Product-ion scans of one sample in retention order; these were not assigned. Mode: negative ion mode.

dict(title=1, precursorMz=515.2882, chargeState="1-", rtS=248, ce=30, mass_to_charge=[57.1436, 57.2550, 185.0572, 515.2831], rel_int=[121, 312, 65, 10000])

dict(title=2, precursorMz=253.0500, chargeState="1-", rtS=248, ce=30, mass_to_charge=[252.9804, 252.9948, 253.0497, 253.1055, 253.1192], rel_int=[64, 65, 10000, 59, 81])

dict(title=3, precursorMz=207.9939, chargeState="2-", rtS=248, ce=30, mass_to_charge=[54.5113, 58.6256, 59.3148, 79.9573, 80.9652, 87.8002, 101.9404, 121.0291, 125.8729, 127.8697, 145.9307, 162.0488, 168.0154, 168.5172, 199.0067, 200.9858, 201.9892, 207.9938, 215.0015, 227.3081, 252.7542, 256.0732, 257.0763, 335.0223, 336.0304, 337.0331], rel_int=[103, 100, 104, 10000, 739, 106, 122, 1177, 110, 107, 131, 154, 8516, 1420, 555, 1476, 134, 5229, 547, 157, 111, 737, 169, 425, 5127, 760])

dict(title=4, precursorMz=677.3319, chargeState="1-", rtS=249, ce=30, mass_to_charge=[253.0499, 254.0535, 423.2738, 677.3329], rel_int=[10000, 361, 815, 173])

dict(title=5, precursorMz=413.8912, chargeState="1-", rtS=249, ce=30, mass_to_charge=[80.9650, 160.8417, 327.1998], rel_int=[284, 10000, 228])

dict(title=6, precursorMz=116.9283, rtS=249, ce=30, mass_to_charge=[71.0501, 73.0294, 99.0087, 99.9258, 116.9283], rel_int=[75, 1049, 145, 203, 10000])

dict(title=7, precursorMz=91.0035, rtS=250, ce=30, mass_to_charge=[44.9981], rel_int=[10000])

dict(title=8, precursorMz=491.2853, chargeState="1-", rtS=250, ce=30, mass_to_charge=[59.0137, 71.0137, 73.0294, 80.9643, 89.0242, 97.0292, 99.0450, 101.0242, 113.0241, 119.0346, 125.0233, 152.9952, 161.0450, 171.1023, 181.1231, 199.1335, 211.1332, 220.0969, 229.1441, 253.1439, 293.2118, 311.2219, 313.2383, 320.1870, 329.2325, 330.2364, 335.2219, 371.2439, 391.1962, 392.2049, 423.2740, 424.2788, 433.2629, 445.2560, 473.2762, 491.2820], rel_int=[191, 241, 294, 95, 244, 136, 237, 933, 384, 105, 89, 102, 290, 921, 228, 348, 262, 108, 491, 383, 315, 696, 212, 116, 6597, 190, 103, 338, 475, 93, 3394, 151, 283, 543, 172, 10000])

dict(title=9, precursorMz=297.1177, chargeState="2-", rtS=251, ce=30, mass_to_charge=[96.9600, 297.1180, 496.2730, 497.2763], rel_int=[957, 10000, 999, 292])

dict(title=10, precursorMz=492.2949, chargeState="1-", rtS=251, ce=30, mass_to_charge=[59.0138, 71.0140, 73.0295, 80.9651, 97.0293, 101.0245, 102.0276, 113.0244, 119.0499, 135.0686, 161.0450, 162.0234, 171.1023, 176.1077, 180.0666, 220.0975, 230.1479, 258.1856, 293.2116, 302.1752, 311.2206, 320.1857, 329.2325, 330.2379, 374.1962, 391.1986, 392.2062, 393.2104, 423.2713, 424.2775, 430.2958, 434.2630, 456.2738, 462.2845, 474.2856, 492.2885], rel_int=[370, 392, 476, 340, 282, 958, 285, 614, 2583, 3906, 367, 421, 1206, 527, 2229, 7065, 278, 469, 478, 2520, 379, 6377, 2517, 4075, 2424, 338, 6553, 339, 449, 2847, 401, 541, 738, 1293, 1724, 10000])

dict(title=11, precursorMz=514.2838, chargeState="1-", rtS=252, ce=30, mass_to_charge=[89.0242, 514.2816], rel_int=[124, 10000])

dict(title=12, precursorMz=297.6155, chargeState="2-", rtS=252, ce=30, mass_to_charge=[96.9600, 297.6160, 496.2701, 497.2757, 498.2782], rel_int=[802, 10000, 236, 673, 181])

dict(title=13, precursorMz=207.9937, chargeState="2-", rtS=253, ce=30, mass_to_charge=[79.9572, 80.9650, 109.1860, 121.0294, 127.8703, 145.9303, 162.0484, 163.8464, 168.0153, 168.5171, 196.1334, 199.0061, 200.9858, 207.9936, 215.0008, 227.3074, 256.0733, 257.0779, 279.9326, 307.0287, 335.0219, 336.0299, 336.0823, 337.0337], rel_int=[10000, 753, 108, 1072, 184, 120, 146, 170, 9575, 1410, 111, 475, 1589, 5967, 522, 200, 952, 170, 104, 114, 413, 5220, 179, 782])

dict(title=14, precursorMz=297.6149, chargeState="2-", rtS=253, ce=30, mass_to_charge=[96.9599, 297.6160, 496.2704, 497.2762, 498.2780], rel_int=[782, 10000, 259, 711, 212])

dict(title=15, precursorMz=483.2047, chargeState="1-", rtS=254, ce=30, mass_to_charge=[96.9599, 171.0059, 391.1877, 483.2040], rel_int=[10000, 102, 225, 1205])

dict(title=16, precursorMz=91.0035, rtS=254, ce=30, mass_to_charge=[44.9981], rel_int=[10000])

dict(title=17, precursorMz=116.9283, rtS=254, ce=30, mass_to_charge=[73.0294, 99.0086, 99.9256, 116.9283], rel_int=[753, 86, 154, 10000])

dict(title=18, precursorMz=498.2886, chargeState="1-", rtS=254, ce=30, mass_to_charge=[80.9650, 498.2880], rel_int=[56, 10000])

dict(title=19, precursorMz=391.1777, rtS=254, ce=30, mass_to_charge=[78.9590, 79.9573, 80.9651, 96.9692, 263.0960, 291.1959, 309.2064, 311.2223, 373.1740, 391.1834], rel_int=[1654, 699, 1488, 198, 129, 577, 2474, 94, 182, 10000])

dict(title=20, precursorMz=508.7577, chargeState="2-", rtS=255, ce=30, mass_to_charge=[132.0304, 295.6088, 296.1112, 296.5842, 296.6162, 297.1180, 297.6169, 420.3155, 432.1949, 446.2924, 462.2865, 464.1743, 464.3010, 465.3038, 476.1828], rel_int=[230, 207, 264, 123, 10000, 2732, 341, 106, 280, 179, 129, 102, 1631, 359, 129])

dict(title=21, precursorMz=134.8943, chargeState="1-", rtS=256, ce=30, mass_to_charge=[134.0468, 134.8662, 134.8944, 135.0310], rel_int=[52, 982, 10000, 132])

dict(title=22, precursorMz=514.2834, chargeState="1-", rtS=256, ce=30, mass_to_charge=[514.0795, 514.1266, 514.2819, 514.4431, 514.4827], rel_int=[66, 52, 10000, 64, 81])

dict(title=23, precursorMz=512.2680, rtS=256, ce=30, mass_to_charge=[56.9197, 512.2671], rel_int=[422, 10000])

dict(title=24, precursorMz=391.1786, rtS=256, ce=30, mass_to_charge=[75.0087, 78.9589, 79.9572, 80.9650, 96.9693, 219.0695, 263.0960, 291.1956, 309.2063, 311.2238, 327.2204, 373.1752, 391.1833], rel_int=[56, 1619, 683, 1133, 368, 102, 99, 461, 2070, 108, 51, 228, 10000])

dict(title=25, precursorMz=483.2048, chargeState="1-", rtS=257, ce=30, mass_to_charge=[53.9143, 57.0691, 61.9883, 79.9572, 80.9649, 91.1120, 96.9599, 97.9593, 98.9559, 98.9640, 327.2202, 357.8862, 397.0927, 439.2688], rel_int=[2247, 112, 438, 162, 227, 122, 10000, 463, 8101, 1329, 182, 126, 202, 1387])

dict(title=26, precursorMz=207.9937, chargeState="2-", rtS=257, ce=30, mass_to_charge=[79.9572, 80.9652, 121.0291, 122.0328, 125.8733, 127.8699, 145.9306, 161.0465, 162.0483, 163.8467, 168.0153, 168.5170, 169.0145, 199.0068, 200.9859, 207.9937, 215.0017, 227.3103, 256.0735, 257.0772, 335.0211, 336.0299, 336.0822, 337.0320], rel_int=[10000, 537, 1445, 119, 246, 328, 135, 127, 156, 263, 9658, 1442, 134, 432, 1643, 5879, 504, 161, 911, 116, 432, 5298, 185, 659])

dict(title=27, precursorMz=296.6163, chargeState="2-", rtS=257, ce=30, mass_to_charge=[96.9599, 296.6160, 496.2729, 497.2758], rel_int=[262, 10000, 261, 93])

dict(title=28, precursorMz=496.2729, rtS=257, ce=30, mass_to_charge=[495.3283, 496.0827, 496.2722, 496.4648], rel_int=[62, 57, 10000, 70])

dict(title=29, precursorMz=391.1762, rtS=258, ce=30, mass_to_charge=[78.9590, 79.9573, 80.9650, 96.9695, 171.1010, 185.1186, 197.1180, 209.1176, 219.0693, 263.0963, 291.0894, 291.1961, 309.2063, 311.2229, 327.2168, 373.1721, 391.1819], rel_int=[1022, 724, 1111, 246, 55, 74, 56, 115, 143, 120, 108, 417, 1617, 171, 68, 165, 10000])

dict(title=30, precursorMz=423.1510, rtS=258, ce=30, mass_to_charge=[59.0137, 80.9650, 96.9598, 169.0694, 289.1808, 323.1665, 363.2521, 379.2838, 404.2520, 405.2639, 423.1530], rel_int=[2350, 4858, 900, 1473, 1931, 2981, 976, 1741, 913, 1733, 10000])

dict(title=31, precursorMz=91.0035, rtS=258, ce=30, mass_to_charge=[44.9981], rel_int=[10000])

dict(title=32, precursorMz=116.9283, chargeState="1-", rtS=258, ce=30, mass_to_charge=[73.0294, 99.9256, 116.9283], rel_int=[407, 132, 10000])

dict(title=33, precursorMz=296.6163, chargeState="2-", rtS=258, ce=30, mass_to_charge=[96.9599, 296.6161, 298.1172, 496.2728, 497.2763, 498.2758], rel_int=[3558, 8124, 10000, 999, 2961, 811])

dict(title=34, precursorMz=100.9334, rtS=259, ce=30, mass_to_charge=[55.0188, 57.0346, 59.0137, 73.0294, 100.9334], rel_int=[62, 135, 181, 571, 10000])

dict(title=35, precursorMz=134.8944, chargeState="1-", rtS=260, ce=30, mass_to_charge=[134.8656, 134.8943, 134.9215, 135.0309], rel_int=[618, 10000, 67, 81])

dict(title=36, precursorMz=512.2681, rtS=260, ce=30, mass_to_charge=[56.9197, 80.9651, 96.9601, 124.0073, 297.1194, 406.2941, 465.3222, 466.3211, 512.2678], rel_int=[398, 102, 91, 79, 59, 115, 88, 260, 10000])

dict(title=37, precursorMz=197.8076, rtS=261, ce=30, mass_to_charge=[160.8418, 162.8388, 197.8075], rel_int=[2252, 6050, 10000])

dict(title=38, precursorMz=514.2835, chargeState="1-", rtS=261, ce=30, mass_to_charge=[514.0808, 514.2827, 514.4433, 514.4842], rel_int=[65, 10000, 64, 75])

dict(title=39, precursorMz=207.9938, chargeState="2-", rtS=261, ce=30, mass_to_charge=[68.2936, 79.9572, 80.9649, 101.9407, 121.0293, 125.8729, 127.8696, 145.9311, 161.0465, 162.0480, 162.8384, 163.8465, 168.0154, 168.5168, 199.0065, 200.9858, 201.9894, 207.9938, 211.8722, 215.0015, 227.3064, 256.0739, 257.0799, 335.0212, 336.0301, 337.0314], rel_int=[102, 10000, 601, 150, 1219, 428, 506, 168, 112, 167, 137, 444, 9863, 1245, 459, 1605, 107, 5908, 113, 555, 247, 905, 135, 379, 5039, 775])

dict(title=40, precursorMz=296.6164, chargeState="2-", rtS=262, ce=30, mass_to_charge=[96.9599, 296.6164, 298.1172, 298.6173, 496.2724, 497.2762, 498.2745], rel_int=[3488, 6887, 10000, 460, 932, 2816, 878])

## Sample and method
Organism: Mus musculus
Acquired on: Thermo Orbitrap Exploris 120
Preparation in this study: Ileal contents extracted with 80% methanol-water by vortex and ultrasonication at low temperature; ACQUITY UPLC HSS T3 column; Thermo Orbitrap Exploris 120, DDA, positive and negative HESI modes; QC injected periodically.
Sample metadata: strain: C57BL/6J; material: ileal contents; extract: 80% methanol-water; dose: 24 mg/kg; treatment: sodium fluoride (gavage); time: 8 weeks
Data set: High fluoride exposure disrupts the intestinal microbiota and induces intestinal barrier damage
